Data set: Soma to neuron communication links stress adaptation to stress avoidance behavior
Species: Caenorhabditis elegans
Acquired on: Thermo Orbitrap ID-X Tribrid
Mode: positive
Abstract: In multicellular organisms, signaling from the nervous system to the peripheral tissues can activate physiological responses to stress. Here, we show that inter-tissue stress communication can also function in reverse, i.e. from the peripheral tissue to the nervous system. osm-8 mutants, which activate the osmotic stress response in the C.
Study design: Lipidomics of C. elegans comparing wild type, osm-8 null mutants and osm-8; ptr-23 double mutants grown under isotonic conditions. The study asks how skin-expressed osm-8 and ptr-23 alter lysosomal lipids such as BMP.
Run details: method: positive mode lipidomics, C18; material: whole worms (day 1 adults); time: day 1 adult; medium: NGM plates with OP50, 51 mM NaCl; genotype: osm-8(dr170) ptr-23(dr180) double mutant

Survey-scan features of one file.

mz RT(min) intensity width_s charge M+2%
334.2226 11.70 2.4e5 21 - -
392.2645 11.70 2.1e5 12 - -
374.2539 11.70 2.0e5 12 - -
388.2695 11.70 1.8e5 23 - -
352.2332 11.70 1.7e5 11 - -
720.5542 11.72 5.3e5 9 1 -
782.5705 11.72 2.5e5 6 - -
628.5515 11.72 1.9e5 8 - -
788.5202 11.72 1.8e5 8 - -
604.4939 11.72 1.5e5 8 - -
469.4980 11.75 1.8e6 8 1 -
818.5669 11.75 1.2e6 11 1 -
854.6381 11.75 9.8e5 9 1 14
433.4769 11.75 9.1e5 8 1 -
690.5072 11.75 4.9e5 11 - -
644.6194 11.75 3.9e5 8 1 -
671.5937 11.75 3.2e5 6 1 -
744.5546 11.75 3.0e5 9 1 -
621.5431 11.75 2.8e5 6 - -
796.5361 11.75 2.0e5 8 1 -
451.4875 11.75 1.8e5 8 - -
796.5463 11.75 1.6e5 9 - -
658.5984 11.77 1.7e6 9 1 11
770.5696 11.77 1.0e6 11 1 -
616.5877 11.77 8.5e5 8 1 -
599.5612 11.77 7.3e5 8 1 -
635.5222 11.77 4.6e5 9 1 -
547.3996 11.77 3.3e5 8 1 -
856.5823 11.77 3.0e5 9 1 -
892.6535 11.77 2.4e5 9 1 -
1409.1187 11.77 1.9e5 6 1 -
700.6457 11.80 3.3e5 9 1 -
630.5671 11.82 1.3e6 9 1 9
1366.1465 11.82 8.9e5 9 1 45
441.4668 11.82 4.0e5 9 1 -
656.5823 11.82 3.9e5 8 1 -
1388.1284 11.82 2.5e5 9 1 -
867.6413 11.82 2.5e5 14 - -
405.4455 11.82 2.1e5 9 1 -
791.5692 11.82 2.0e5 11 1 -
830.5671 11.85 7.0e5 14 1 -
840.7180 11.85 4.3e5 9 1 -
764.6044 11.85 3.9e5 9 2 -
1499.1755 11.85 3.7e5 11 - -
732.5549 11.85 2.9e5 12 1 -
854.7334 11.85 1.9e5 12 1 -
870.7293 11.85 1.6e5 9 - -
753.6488 11.87 5.9e5 11 1 -
753.6705 11.87 4.1e5 9 1 -
751.6015 11.87 3.3e5 9 - -
1140.9069 11.87 2.1e5 8 2 -
866.6380 11.90 4.6e5 15 - -
680.5249 11.92 7.7e5 11 1 11
819.5873 11.92 2.0e5 6 - -
842.6379 11.95 4.1e5 9 - -
1469.1287 11.95 2.1e5 9 1 -
582.4728 11.97 2.6e5 6 1 -
630.5094 11.97 2.0e5 11 1 -
728.5226 12.00 1.2e6 9 1 10
738.5047 12.00 1.8e5 8 1 -
807.5877 12.00 1.7e5 11 - -
678.5068 12.03 1.2e6 9 1 -
1489.1038 12.03 3.4e5 9 - -
810.6504 12.05 4.0e5 11 1 -
897.7058 12.05 2.0e5 11 1 -
1458.0539 12.05 1.9e5 8 1 42
822.5489 12.05 1.7e5 11 - -
844.5823 12.08 1.2e6 12 1 20
880.6535 12.08 9.8e5 14 1 20
779.6277 12.08 1.7e5 9 - -
1484.0696 12.10 3.9e5 9 1 50
764.5202 12.10 3.4e5 12 1 -
810.5608 12.10 2.2e5 11 - -
1446.0523 12.10 1.8e5 9 1 -
780.5901 12.15 3.8e5 9 1 -
1476.1009 12.15 2.9e5 9 1 52
524.5039 12.15 2.0e5 9 1 -
645.4767 12.15 1.6e5 6 - -
756.5512 12.18 4.4e5 9 1 -
766.5385 12.18 4.3e5 9 1 -
731.6064 12.18 2.9e5 9 1 -
792.6224 12.18 2.9e5 9 1 -
772.6206 12.18 2.6e5 8 - -
782.5690 12.20 2.1e5 9 - -
567.9107 12.20 1.5e5 9 2 -
436.3422 12.23 6.0e5 11 1 -
406.2436 12.23 4.3e5 15 1 -
390.2488 12.23 3.7e5 14 1 -
350.2174 12.23 3.4e5 12 - -
364.2331 12.23 3.4e5 23 1 -
420.2593 12.23 3.4e5 18 1 -
404.2643 12.23 3.2e5 20 1 -
408.2592 12.23 3.0e5 11 - -
448.2906 12.23 2.9e5 12 1 -
334.2225 12.23 2.6e5 12 - -
360.2382 12.23 2.5e5 27 - -
392.2645 12.23 2.3e5 12 - -
818.5675 12.23 2.1e5 8 1 -
348.2381 12.23 2.1e5 14 - -
464.2854 12.23 2.0e5 11 - -
